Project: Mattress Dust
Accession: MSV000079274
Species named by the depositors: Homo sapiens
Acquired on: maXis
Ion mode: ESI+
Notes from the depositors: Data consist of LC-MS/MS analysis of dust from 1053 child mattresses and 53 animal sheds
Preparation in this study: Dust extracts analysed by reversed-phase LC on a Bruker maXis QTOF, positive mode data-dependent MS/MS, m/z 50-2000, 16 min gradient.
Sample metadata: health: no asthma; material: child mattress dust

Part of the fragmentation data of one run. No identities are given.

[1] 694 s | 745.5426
133.0853 2
147.1026 2
177.1115 2
685.5223 2
742.6028 2
743.5245 5
745.5417 100

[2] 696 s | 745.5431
685.5233 2
686.5284 1
742.5892 1
743.5254 11
745.5424 100

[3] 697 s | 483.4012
480.5548 12
481.3830 5
481.5490 10
483.4012 100

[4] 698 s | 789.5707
184.0748 4
787.5532 42
789.5707 100

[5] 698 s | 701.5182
641.4945 3
642.4957 3
699.5035 12
701.5176 100

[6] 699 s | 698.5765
101.0587 34
103.0772 41
117.0916 34
127.1499 40
131.0671 38
133.0868 56
147.1031 32
175.1011 46
177.1105 52
191.1304 38
225.2588 100
226.2587 44
235.1589 30
262.2494 29
311.2904 39
358.3352 37
641.4954 42
696.5663 83

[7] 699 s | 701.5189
641.4964 5
642.5086 1
643.5173 1
699.4995 8
701.5182 100

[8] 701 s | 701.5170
641.4939 5
642.5005 2
643.4963 1
698.5757 1
699.5028 11
701.5172 100

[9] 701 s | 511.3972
393.3257 2
451.3742 9
452.3757 3
509.3802 2
511.3965 100

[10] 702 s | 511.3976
393.3316 1
394.3385 1
451.3758 10
452.3787 3
453.3849 1
509.3810 1
511.3976 100

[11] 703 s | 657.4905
597.4708 6
655.4769 14
657.4904 100

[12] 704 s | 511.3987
393.3326 1
451.3764 10
452.3793 3
511.3985 100

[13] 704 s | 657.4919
540.4217 1
597.4682 7
598.4653 2
655.4763 8
657.4921 100

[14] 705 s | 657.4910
597.4716 5
598.4756 3
655.4764 7
657.4912 100

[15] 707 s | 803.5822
801.5774 6
803.5844 100

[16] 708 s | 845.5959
227.1997 14
228.2039 7
229.2069 4
842.6449 3
845.5959 100

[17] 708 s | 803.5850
801.5722 8
803.5850 100

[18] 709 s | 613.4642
553.4426 9
554.4453 3
611.4480 6
613.4644 100

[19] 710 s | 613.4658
495.4033 1
553.4443 8
554.4477 3
555.4535 2
611.4496 4
613.4642 100

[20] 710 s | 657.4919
173.1550 2
597.4710 4
655.4756 2
657.4911 100

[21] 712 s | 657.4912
597.4685 6
655.4760 2
657.4904 100

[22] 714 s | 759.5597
699.5382 4
757.5427 65
759.5576 100

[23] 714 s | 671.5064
669.4630 18
669.9626 14
671.5053 100

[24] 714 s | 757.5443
225.2552 2
227.2002 8
228.2059 5
757.5424 100

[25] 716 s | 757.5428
227.2008 4
228.2045 3
229.2077 1
699.5442 1
757.5417 100

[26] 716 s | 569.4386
264.2686 3
451.3772 2
509.4145 9
510.4211 3
567.4229 3
569.4390 100

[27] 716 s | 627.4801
627.4806 100

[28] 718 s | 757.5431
133.0851 5
227.1999 5
228.2025 4
757.5417 100

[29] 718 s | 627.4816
625.4497 3
627.4805 100

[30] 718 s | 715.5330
713.5174 100
715.5290 63

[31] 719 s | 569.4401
451.3771 2
509.4162 14
510.4230 3
569.4404 100

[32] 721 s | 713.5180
177.1101 2
228.2071 3
710.5721 2
713.5156 100

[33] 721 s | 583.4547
581.3928 2
583.4554 100

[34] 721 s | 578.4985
171.1384 6
199.1686 15
227.2016 100
228.2045 16
229.2109 6
575.3901 8
575.8964 10

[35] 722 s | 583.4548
582.3790 2
583.4535 100

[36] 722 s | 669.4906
228.2025 2
469.3139 1
666.5641 1
669.4911 100

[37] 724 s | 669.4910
227.1997 1
311.2992 2
469.3178 2
611.4858 2
669.4910 100

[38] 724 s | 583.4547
582.4157 5
583.4550 100

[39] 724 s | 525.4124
407.3463 3
465.3892 9
466.3940 4
525.4127 100

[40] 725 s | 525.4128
407.3496 2
408.3531 2
465.3922 12
466.3963 4
523.4198 1
525.4111 100
